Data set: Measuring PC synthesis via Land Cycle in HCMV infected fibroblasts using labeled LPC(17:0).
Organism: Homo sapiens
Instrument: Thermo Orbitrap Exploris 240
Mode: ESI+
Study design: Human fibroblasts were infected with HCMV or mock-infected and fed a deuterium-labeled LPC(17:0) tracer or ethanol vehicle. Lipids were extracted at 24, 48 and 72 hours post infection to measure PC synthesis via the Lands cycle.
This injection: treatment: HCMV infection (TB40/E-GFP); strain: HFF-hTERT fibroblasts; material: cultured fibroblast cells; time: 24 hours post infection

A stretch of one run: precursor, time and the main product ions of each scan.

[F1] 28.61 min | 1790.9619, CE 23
157.6831:19 202.0778:100 226.8220:19 242.5232:21 368.9698:21 400.8703:20 401.6870:20 514.5260:21 1223.3228:22

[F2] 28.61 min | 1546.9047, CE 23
181.7244:21 202.0780:100 215.0898:29 218.1789:23 253.5031:25 271.9197:25 412.6300:25 491.2145:23 1270.3042:27

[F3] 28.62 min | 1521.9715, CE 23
178.0455:31 202.0779:100 221.5267:27 271.8345:29 374.4061:28 398.9691:30 530.9669:30 623.8035:28 899.7095:27 991.5846:38 1492.0602:37

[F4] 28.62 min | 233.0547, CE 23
88.9781:13 191.0831:14 202.0775:65 233.0547:100

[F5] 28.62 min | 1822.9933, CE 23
202.0779:100 233.8621:23 358.7685:24 396.2265:23 983.4205:28 1164.0927:28

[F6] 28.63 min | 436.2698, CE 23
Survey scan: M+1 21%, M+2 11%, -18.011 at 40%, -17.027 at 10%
145.8992:16 202.0775:100 203.0841:23 279.8202:19 383.4389:15 431.4341:16

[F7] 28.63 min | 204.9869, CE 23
88.9780:13 90.9179:8 108.0077:8 145.0404:9 202.0775:40 204.9869:100

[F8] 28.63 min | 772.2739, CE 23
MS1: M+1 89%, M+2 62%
80.9479:43 111.8990:26 143.8999:26 179.0668:29 202.0780:100 221.1769:29 239.0960:42 309.0169:32

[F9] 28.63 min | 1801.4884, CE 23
202.0776:100 251.9974:19 274.8015:22 390.3309:19 628.2012:20 1007.7134:28 1702.4426:23

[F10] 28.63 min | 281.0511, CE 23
57.9728:22 61.0791:21 88.9779:27 138.9169:22 142.8884:23 202.0778:100 203.0841:19 278.0753:25 281.0505:63

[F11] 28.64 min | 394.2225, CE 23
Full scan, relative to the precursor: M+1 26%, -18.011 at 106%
80.8798:17 178.1084:15 202.0780:100 323.2049:16 343.2305:15

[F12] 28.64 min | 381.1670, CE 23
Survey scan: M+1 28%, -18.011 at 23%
176.2174:7 195.1717:7 202.0774:39 293.7306:7 381.1671:100

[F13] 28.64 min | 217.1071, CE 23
66.9824:13 155.0703:29 173.9622:13 202.0774:61 217.1067:100

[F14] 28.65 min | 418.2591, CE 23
53.9183:18 71.9860:18 202.0774:100 280.2942:18

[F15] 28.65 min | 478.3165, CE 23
71.0593:16 195.9491:19 202.0778:100 203.0831:17 305.8400:17 329.1071:20 339.3636:22

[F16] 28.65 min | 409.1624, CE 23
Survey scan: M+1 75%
166.0213:18 202.0774:100 239.8601:15 240.8173:17 300.9417:16 311.0447:20 318.7932:21 376.1961:16 377.9277:16 409.1618:63

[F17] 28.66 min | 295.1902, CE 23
59.9337:16 81.0062:17 88.9781:18 139.8468:17 202.0776:100 258.0253:16

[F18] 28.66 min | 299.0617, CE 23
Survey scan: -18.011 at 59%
76.9461:21 117.0277:19 161.0810:17 181.1081:18 202.0780:100 250.9935:21 299.0618:41

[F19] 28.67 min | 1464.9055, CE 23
163.0142:19 202.0780:100 206.9308:21 328.7956:20 371.2462:19 397.8799:19 452.7505:19 493.9338:18 643.0623:23 683.9645:20 991.0770:25

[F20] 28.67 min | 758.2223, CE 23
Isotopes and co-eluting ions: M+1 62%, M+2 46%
88.9781:4 149.0451:12 167.0559:6 202.0779:13 203.0849:4 205.2257:4 221.0845:12 224.1766:3 225.0434:12 239.0951:26 281.0507:26 295.1034:7 299.0615:100 319.1307:3 339.1559:4 341.0178:8 355.0700:38 359.0279:38 415.0360:41 429.0882:64 430.0920:3 503.1076:51 758.2242:10

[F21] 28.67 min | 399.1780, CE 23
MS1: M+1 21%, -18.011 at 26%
60.0117:2 61.0743:2 105.1181:2 111.0155:2 138.8491:3 142.0597:2 202.0778:10 394.2636:2 399.1776:100

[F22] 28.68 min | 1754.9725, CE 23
178.8237:25 202.0778:100 217.7179:23 486.3048:21 809.1994:24

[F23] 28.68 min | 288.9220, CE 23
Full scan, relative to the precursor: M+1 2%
57.9789:18 66.0024:17 68.0629:19 90.9766:84 91.9367:17 91.9409:22 135.1259:22 202.0774:100 220.9344:59 235.8047:20

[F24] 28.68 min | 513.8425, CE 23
119.1438:22 142.9286:21 145.9125:20 202.0773:100 203.0837:34 204.8445:25 346.1358:21 356.8254:22 378.2454:21

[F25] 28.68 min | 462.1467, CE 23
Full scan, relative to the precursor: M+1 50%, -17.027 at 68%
59.9089:19 73.9865:22 80.9127:18 125.8783:21 154.8973:21 202.0775:100 204.9652:19 215.0265:21 241.7705:25 274.9051:21 279.9009:19 294.3472:21 406.9508:21 451.7266:20

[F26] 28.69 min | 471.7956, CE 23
202.0780:100 202.1081:22 410.8123:24

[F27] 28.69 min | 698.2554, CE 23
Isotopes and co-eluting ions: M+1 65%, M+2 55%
79.0529:18 202.0781:100 221.0846:35 225.0424:40 228.0257:20 239.0954:39 256.2434:23 295.1032:59 297.2686:21 369.1220:60

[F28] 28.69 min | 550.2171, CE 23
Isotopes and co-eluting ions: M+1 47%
74.8954:20 137.8203:22 202.0774:100 202.2471:24 215.8327:22 441.2873:22 498.4857:21 510.6208:22

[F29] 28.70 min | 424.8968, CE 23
150.9946:26 202.0777:100 330.1176:32

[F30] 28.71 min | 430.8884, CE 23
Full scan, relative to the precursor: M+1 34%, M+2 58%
69.9686:20 85.0038:19 153.0012:23 182.0232:16 202.0780:100 215.7891:18 359.0293:21 360.0294:22 361.0261:73

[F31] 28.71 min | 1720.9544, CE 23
178.9824:29 202.0778:100 321.5998:28 410.5203:30 503.9020:30 740.0507:29

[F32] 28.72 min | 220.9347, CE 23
69.0322:18 90.9766:100 98.0904:19 202.0774:96

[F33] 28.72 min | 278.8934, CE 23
52.0756:22 155.0223:21 165.7917:18 202.0780:100

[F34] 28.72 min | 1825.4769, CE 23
184.0732:19 189.5108:18 202.0776:100 213.2268:19 344.2837:18 426.9286:18 1050.4491:18 1538.7166:21 1649.9803:21

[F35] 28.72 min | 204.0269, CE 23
107.9929:12 132.8840:14 202.0777:62 204.0265:100

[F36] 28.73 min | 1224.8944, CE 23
129.8628:20 143.0602:24 169.8192:24 202.0779:100 215.2677:27 243.9303:21 261.2278:25 291.9486:22 429.5206:22 733.4006:27 753.8862:22 768.4719:22

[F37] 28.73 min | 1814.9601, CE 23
198.9457:24 202.0777:100 493.8091:24 507.5551:23 635.4425:25

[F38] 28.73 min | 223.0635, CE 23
93.0805:12 130.9656:13 138.9459:11 202.0773:55 223.0635:100

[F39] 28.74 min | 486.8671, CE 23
88.9852:21 104.1230:24 125.0528:19 172.8579:20 202.0781:100 203.0855:21

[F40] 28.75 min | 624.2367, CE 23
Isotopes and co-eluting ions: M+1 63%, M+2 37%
202.0775:100 221.0831:30 239.0936:23 281.2157:18 295.1042:41 324.2367:18 477.2764:18 539.8224:22 551.9833:18
